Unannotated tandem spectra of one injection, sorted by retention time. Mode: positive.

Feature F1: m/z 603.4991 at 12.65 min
over 40%: [489.394	585.492	600.463	601.482	603.505]
10 to 40%: [417.388	425.338	586.494	587.500	601.526]

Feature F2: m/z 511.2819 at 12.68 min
over 40%: [142.938]
10 to 40%: [511.286]
up to 10%: [144.936	153.097	160.947	229.172	350.158	407.338	508.327	509.388]

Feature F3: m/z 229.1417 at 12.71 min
over 40%: [229.140]
10 to 40%: [162.052]
up to 10%: [119.982	155.028	169.984	184.903	185.890	186.981	206.997	211.122]

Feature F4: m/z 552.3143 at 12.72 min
over 40%: [142.939	511.283]
10 to 40%: [512.282	529.300	550.627]
up to 10%: [158.130	329.250	513.305	530.312	534.489]

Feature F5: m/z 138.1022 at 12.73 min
over 40%: [138.104]
10 to 40%: [120.060	122.079]
up to 10%: [98.094]

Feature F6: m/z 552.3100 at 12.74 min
over 40%: [142.938	511.288]
up to 10%: [108.080	142.902	144.933	160.950	224.172	512.276	529.291	552.309]

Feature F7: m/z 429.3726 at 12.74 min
over 40%: [429.376]
10 to 40%: [165.090	427.308]
up to 10%: [147.113	173.138	175.106	177.090	205.121	418.769	427.129]

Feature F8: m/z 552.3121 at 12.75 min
over 40%: [142.940	511.280]
10 to 40%: [512.294	529.292]
up to 10%: [142.915	149.119	262.255	513.285	549.431	550.633]

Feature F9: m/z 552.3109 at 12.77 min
over 40%: [142.937	511.284]
10 to 40%: [144.935	512.283	550.634]
up to 10%: [160.944	210.868	219.780	529.284	534.491]

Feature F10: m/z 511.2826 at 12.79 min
over 40%: [142.937]
10 to 40%: [144.935	511.282]
up to 10%: [95.077	105.879	131.062	160.947	220.218	491.358	509.397]

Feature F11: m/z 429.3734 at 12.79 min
over 40%: [165.089	429.377]
10 to 40%: [234.161]
up to 10%: [171.084	175.070	175.117	204.117	205.118	252.114	427.340]

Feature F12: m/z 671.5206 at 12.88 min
over 40%: [671.523]
10 to 40%: [668.489	669.435	669.502]
up to 10%: [175.109	278.253	369.348	602.483	668.549	668.785]

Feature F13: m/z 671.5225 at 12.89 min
over 40%: [671.520]
10 to 40%: [669.509]
up to 10%: [242.861	263.162	277.209	364.251	602.516	647.273	668.496	669.361]

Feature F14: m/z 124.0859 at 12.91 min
over 40%: [124.086]
up to 10%: [83.064	116.971]

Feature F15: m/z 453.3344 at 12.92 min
over 40%: [187.036	453.330]
10 to 40%: [139.151	380.811]
up to 10%: [183.045	259.002	283.184	300.280	397.081	405.226]

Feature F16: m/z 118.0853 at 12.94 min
over 40%: [118.086]
10 to 40%: [116.970	117.982]
up to 10%: [117.957	118.120]

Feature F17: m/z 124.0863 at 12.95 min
over 40%: [124.086]
up to 10%: [83.059	101.946	115.963	116.969]

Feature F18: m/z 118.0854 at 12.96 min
over 40%: [118.085]
10 to 40%: [101.059]

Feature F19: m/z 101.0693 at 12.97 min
over 40%: [101.070]
10 to 40%: [98.005]

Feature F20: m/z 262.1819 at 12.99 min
over 40%: [262.183]
10 to 40%: [135.007	233.900	245.148	250.881]
up to 10%: [146.085	164.088	234.890]

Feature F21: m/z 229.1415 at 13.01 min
over 40%: [229.142]
up to 10%: [132.077	148.083	183.970	185.077	186.954	195.899]

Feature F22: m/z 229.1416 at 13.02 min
over 40%: [229.142]
10 to 40%: [145.952]
up to 10%: [90.975	116.968	125.074	127.960	129.971	133.968	149.072	184.205]

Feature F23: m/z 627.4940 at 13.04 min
over 40%: [625.480	627.496]
up to 10%: [303.230	318.213	319.232	571.515	590.515	611.504	624.471	625.413]

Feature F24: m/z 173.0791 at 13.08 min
over 40%: [173.079]
10 to 40%: [128.107	133.930]
up to 10%: [129.066	130.056]

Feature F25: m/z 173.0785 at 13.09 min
over 40%: [173.078]
10 to 40%: [130.061]
up to 10%: [87.043	127.092	130.027]

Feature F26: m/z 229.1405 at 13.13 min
over 40%: [229.140]
up to 10%: [90.957	142.992	149.071	163.967	170.038	183.970	184.894	186.973	190.098]

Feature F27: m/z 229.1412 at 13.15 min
over 40%: [229.141]
10 to 40%: [163.964]
up to 10%: [117.985	119.972	137.072	145.134	146.952	186.967	190.103	190.894]

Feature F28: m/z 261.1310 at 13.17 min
over 40%: [261.134]
10 to 40%: [90.974	133.065	147.080	175.043	189.092	218.132	243.884]
up to 10%: [221.137	246.910]

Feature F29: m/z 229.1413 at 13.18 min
over 40%: [229.141]
up to 10%: [118.963	119.972	146.950	148.951	163.087	184.881	184.903	184.982	188.084]

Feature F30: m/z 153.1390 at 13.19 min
over 40%: [153.141]
up to 10%: [111.066	124.081]

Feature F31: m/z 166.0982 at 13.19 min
over 40%: [166.100]
10 to 40%: [124.087]
up to 10%: [121.971	125.105	126.074	160.974]

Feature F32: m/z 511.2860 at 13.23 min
over 40%: [142.938]
10 to 40%: [511.279]
up to 10%: [148.122	160.949	176.069	221.226	265.144	360.167	499.660	509.476]

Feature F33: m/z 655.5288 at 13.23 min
over 40%: [653.510	655.531]
10 to 40%: [308.260	550.484	652.501]
up to 10%: [193.122	357.283	432.316	637.522	653.448]

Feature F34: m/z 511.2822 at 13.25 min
over 40%: [142.938]
10 to 40%: [282.282	441.293	509.589	511.280]
up to 10%: [144.934	160.948	445.394	508.482	509.324]

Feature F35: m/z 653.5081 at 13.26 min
over 40%: [651.500	653.515]
10 to 40%: [308.259	413.303	584.495	615.545	637.516	650.503]
up to 10%: [233.224	357.283]

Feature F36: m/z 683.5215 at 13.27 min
over 40%: [683.522]
10 to 40%: [376.259	680.532	681.509]
up to 10%: [346.190	434.232	515.475	651.503	679.511	680.490]

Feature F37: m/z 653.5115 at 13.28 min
over 40%: [653.511]
10 to 40%: [651.491]
up to 10%: [251.241	309.257	318.696	346.247	584.489	637.524	650.364	650.478]

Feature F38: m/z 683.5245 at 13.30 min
over 40%: [683.525]
10 to 40%: [376.267	680.491	681.505]
up to 10%: [119.090	173.117	262.210	423.369	618.025	665.556]

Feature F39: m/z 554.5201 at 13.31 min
over 40%: [264.269	536.508]
10 to 40%: [142.937	252.270	282.280	511.284	512.295	518.492	537.504	538.520]

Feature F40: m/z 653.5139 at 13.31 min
over 40%: [651.496	653.514]
10 to 40%: [123.042	226.871]
up to 10%: [223.128	280.263	308.257	346.246	635.500	636.500]

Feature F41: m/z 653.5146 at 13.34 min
over 40%: [651.495	653.514]
10 to 40%: [346.247]
up to 10%: [133.102	345.253	358.237	584.502	591.544	650.467	651.433]

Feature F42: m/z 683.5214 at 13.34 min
over 40%: [683.520]
10 to 40%: [681.507]
up to 10%: [90.051	376.262	515.298	549.471	645.244	666.265	680.495	681.314]

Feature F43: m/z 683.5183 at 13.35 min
over 40%: [683.522]
10 to 40%: [680.480	681.494]
up to 10%: [117.091	317.170	377.265	442.262	680.539	681.550	681.588]

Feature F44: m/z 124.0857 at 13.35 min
over 40%: [124.086]
up to 10%: [76.080]

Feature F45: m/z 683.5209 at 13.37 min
over 40%: [683.522]
10 to 40%: [680.495	681.502]
up to 10%: [142.941	288.204	303.272	439.279	546.455	680.448	681.551]

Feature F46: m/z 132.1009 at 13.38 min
over 40%: [86.095	132.101]
up to 10%: [87.077	88.002	100.014	111.021]

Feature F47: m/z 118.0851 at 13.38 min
over 40%: [118.086]
10 to 40%: [117.980]
up to 10%: [116.967	117.141]

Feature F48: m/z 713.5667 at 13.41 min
over 40%: [713.561]
10 to 40%: [331.261	497.273	711.563]
up to 10%: [132.101	307.265	653.518	709.994	710.551	711.517]

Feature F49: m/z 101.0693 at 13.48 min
over 40%: [101.069]
10 to 40%: [100.074]

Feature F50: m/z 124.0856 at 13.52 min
over 40%: [124.085]
up to 10%: [82.064	83.058	107.059	108.061]

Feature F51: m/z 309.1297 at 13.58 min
over 40%: [309.131]
10 to 40%: [158.962	175.040	177.107	262.055]
up to 10%: [90.971	147.115	237.101	240.903	307.260]

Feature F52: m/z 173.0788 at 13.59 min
over 40%: [173.077]
up to 10%: [106.948	129.910	130.057	147.086]

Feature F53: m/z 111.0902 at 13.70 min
over 40%: [78.997	88.000	97.010	107.909	109.020	111.089]
10 to 40%: [102.139]

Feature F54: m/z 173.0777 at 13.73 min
over 40%: [173.077]
up to 10%: [130.067	131.062]

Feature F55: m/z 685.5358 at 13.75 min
over 40%: [101.069	685.537]
10 to 40%: [683.518]
up to 10%: [97.073	263.158	368.269	418.255	448.661	629.437	631.453]

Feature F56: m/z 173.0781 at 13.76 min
over 40%: [173.078]
up to 10%: [130.060]

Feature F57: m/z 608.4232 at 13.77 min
over 40%: [608.419]
up to 10%: [297.324	319.223	329.944	330.253	370.233	472.832	551.432	605.448	606.455]

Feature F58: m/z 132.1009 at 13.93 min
over 40%: [86.095	132.101]
10 to 40%: [87.100]
up to 10%: [86.053	88.002	109.019	111.021]

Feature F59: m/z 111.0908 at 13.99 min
over 40%: [88.003	97.008]
10 to 40%: [78.997	89.001	98.005	106.013	111.089]
up to 10%: [92.945	107.010	109.018]

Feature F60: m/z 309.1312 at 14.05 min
over 40%: [309.130]
10 to 40%: [174.017	225.112	226.959	243.942	307.226]
up to 10%: [80.946	212.008	218.868	219.095]

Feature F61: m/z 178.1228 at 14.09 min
over 40%: [178.124]
10 to 40%: [120.004	136.090]
up to 10%: [104.065	125.083	135.081	153.931]

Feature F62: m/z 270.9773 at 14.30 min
over 40%: [135.000]
10 to 40%: [101.069	134.019	190.896	202.999	204.990	214.071	269.123	269.172	269.269]

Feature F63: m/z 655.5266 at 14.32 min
over 40%: [653.512	655.531]
up to 10%: [101.092	117.091	267.180	279.879	429.284	438.290	591.513	651.947]

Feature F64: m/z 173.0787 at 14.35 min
over 40%: [173.079]
10 to 40%: [130.061]
up to 10%: [87.039	113.029]

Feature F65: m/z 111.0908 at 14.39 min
over 40%: [111.090]
10 to 40%: [106.016]
up to 10%: [88.003	97.008]

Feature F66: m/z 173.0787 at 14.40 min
over 40%: [173.080]
up to 10%: [131.067	153.929	159.976]

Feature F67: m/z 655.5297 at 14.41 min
over 40%: [653.511	655.530]
up to 10%: [247.164	351.249	380.245	438.291	447.297	496.334	619.110	638.971]

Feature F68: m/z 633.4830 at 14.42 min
over 40%: [633.488]
up to 10%: [253.126	267.128	281.149	324.199	459.721	566.464	567.467	631.466	631.536]

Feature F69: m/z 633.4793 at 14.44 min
over 40%: [633.485]
10 to 40%: [631.476	631.528]
up to 10%: [74.964	227.100	241.119	267.134	324.206	325.219	631.434]

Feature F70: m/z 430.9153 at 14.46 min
over 40%: [226.952]
10 to 40%: [90.975	158.962	252.878	428.310	429.230	429.338	429.384]
up to 10%: [132.102	260.945]

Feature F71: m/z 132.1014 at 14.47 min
over 40%: [132.100]
10 to 40%: [86.097	123.963]
up to 10%: [89.001	121.964]

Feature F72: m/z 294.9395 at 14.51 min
over 40%: [90.975	158.963	226.953]
10 to 40%: [160.034	174.101]
up to 10%: [82.928	161.018	226.869	226.924]

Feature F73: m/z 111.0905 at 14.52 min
over 40%: [88.003	97.008	106.014	111.092]
10 to 40%: [78.997	98.006]
up to 10%: [79.996	89.004	100.015	101.009]

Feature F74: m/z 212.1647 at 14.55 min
over 40%: [130.086	212.166]
10 to 40%: [84.082	170.192	172.075]

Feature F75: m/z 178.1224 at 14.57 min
over 40%: [178.125]
10 to 40%: [119.051]
up to 10%: [135.118	136.076	138.091	143.063	153.937]

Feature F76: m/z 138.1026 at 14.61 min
over 40%: [138.102]
up to 10%: [81.049]

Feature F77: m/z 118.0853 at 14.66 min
over 40%: [118.086]
10 to 40%: [94.942]
up to 10%: [76.931	92.947	115.959]

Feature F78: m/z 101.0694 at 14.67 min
over 40%: [98.007	101.069]
10 to 40%: [89.000]
up to 10%: [97.012	97.986	98.078	98.921]

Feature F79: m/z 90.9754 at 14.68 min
over 40%: [88.003	89.000]
10 to 40%: [78.994]
up to 10%: [88.024	88.120]

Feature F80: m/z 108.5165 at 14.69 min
over 40%: [87.001	96.008	98.012]
10 to 40%: [77.997	88.003	90.082	97.007]
up to 10%: [93.860	97.953	99.013]

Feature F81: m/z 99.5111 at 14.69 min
over 40%: [97.008]
10 to 40%: [88.003	89.000	98.004]
up to 10%: [83.997	89.069	92.946	96.007	96.057	97.045]

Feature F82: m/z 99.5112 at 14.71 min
over 40%: [88.003	97.008]
10 to 40%: [87.002	89.001	96.008	98.006]
up to 10%: [77.997	78.996	90.002	92.941]

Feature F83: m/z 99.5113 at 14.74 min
over 40%: [87.002	88.003	96.009	97.008]
10 to 40%: [78.996	79.998	97.025	98.007]
up to 10%: [77.998	89.000]

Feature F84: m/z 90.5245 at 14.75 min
over 40%: [87.003]
10 to 40%: [88.002	88.023]
up to 10%: [77.013	77.998	79.017	80.911	87.023	87.103	89.002]

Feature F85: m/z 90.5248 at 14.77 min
over 40%: [87.001]
10 to 40%: [78.999	79.017	88.004	88.023]
up to 10%: [82.011	82.993	87.025	88.867	89.012]

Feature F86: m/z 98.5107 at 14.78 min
over 40%: [87.003	96.009]
10 to 40%: [79.016	88.005	90.949	97.010]
up to 10%: [89.931]

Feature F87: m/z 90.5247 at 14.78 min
over 40%: [87.003]
10 to 40%: [88.002	88.022]
up to 10%: [77.996	79.016	82.011	84.942	86.882	87.060	87.084]

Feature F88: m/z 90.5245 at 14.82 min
over 40%: [87.003]
up to 10%: [77.070	77.994	79.016	82.996	86.957	87.102	87.962	88.003	88.025]

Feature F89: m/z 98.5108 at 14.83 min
over 40%: [87.003	96.009]
10 to 40%: [77.997	97.009]
up to 10%: [82.997	86.000	88.003	95.980	96.123]

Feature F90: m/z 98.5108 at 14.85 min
over 40%: [87.002	96.008]
10 to 40%: [97.009]
up to 10%: [77.998	82.994	86.006	88.944	90.007	92.000	95.009]

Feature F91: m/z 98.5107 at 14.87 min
over 40%: [87.003	96.008]
10 to 40%: [95.011]
up to 10%: [76.999	77.996	82.998	86.004	90.010	96.119	97.009]

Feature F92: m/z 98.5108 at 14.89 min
over 40%: [87.002	96.008]
up to 10%: [77.998	82.996	86.972	88.025	89.065	90.946	95.010	97.010]

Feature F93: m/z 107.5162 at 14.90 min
over 40%: [86.006	93.019]
10 to 40%: [75.005	84.014	87.017	95.011	102.025	104.014	105.032]
up to 10%: [87.040]

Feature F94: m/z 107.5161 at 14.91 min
over 40%: [86.005	93.019]
10 to 40%: [84.014	87.003	95.011]
up to 10%: [75.008	89.938	97.001	102.023	104.977]

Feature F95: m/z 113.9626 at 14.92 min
over 40%: [113.963]
10 to 40%: [90.946]
up to 10%: [86.012	97.968	99.004	100.944	101.013	104.012	108.957	111.000]

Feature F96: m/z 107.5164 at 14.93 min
over 40%: [84.013	86.004	93.019]
10 to 40%: [75.008	76.999	99.010	105.031]
up to 10%: [81.998	84.077	89.962]

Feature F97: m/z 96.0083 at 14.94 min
over 40%: [87.003	96.008]
10 to 40%: [90.946]
up to 10%: [77.996	82.972	84.017	86.004	87.077	88.006	88.951]

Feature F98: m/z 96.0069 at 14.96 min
over 40%: [87.003]
10 to 40%: [96.007]
up to 10%: [76.999	77.999	81.943	85.005	86.003	90.946	93.019	94.011]

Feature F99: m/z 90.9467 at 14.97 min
over 40%: [87.003]
10 to 40%: [90.946]
up to 10%: [77.997	81.013	81.935	89.002]

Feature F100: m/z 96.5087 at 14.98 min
over 40%: [87.003]
10 to 40%: [86.006]
up to 10%: [74.937	77.998	79.939	84.013	88.003	88.953	90.946	93.018]

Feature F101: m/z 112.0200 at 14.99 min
over 40%: [87.003]
10 to 40%: [90.946	96.008	97.008	99.012	99.947]
up to 10%: [77.997	88.003	100.942	106.014]

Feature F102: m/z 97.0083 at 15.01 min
over 40%: [87.003]
10 to 40%: [90.945]
up to 10%: [77.000	77.997	83.084	84.015	86.006	87.027	88.003	95.011]

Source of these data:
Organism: Mus musculus
Acquired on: maXis
Preparation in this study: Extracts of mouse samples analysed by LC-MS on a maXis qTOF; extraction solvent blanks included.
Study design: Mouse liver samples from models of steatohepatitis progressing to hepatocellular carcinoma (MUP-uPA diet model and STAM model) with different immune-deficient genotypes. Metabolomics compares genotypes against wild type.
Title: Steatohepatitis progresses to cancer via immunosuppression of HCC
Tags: HCC, NAFLD, NASH
MassIVE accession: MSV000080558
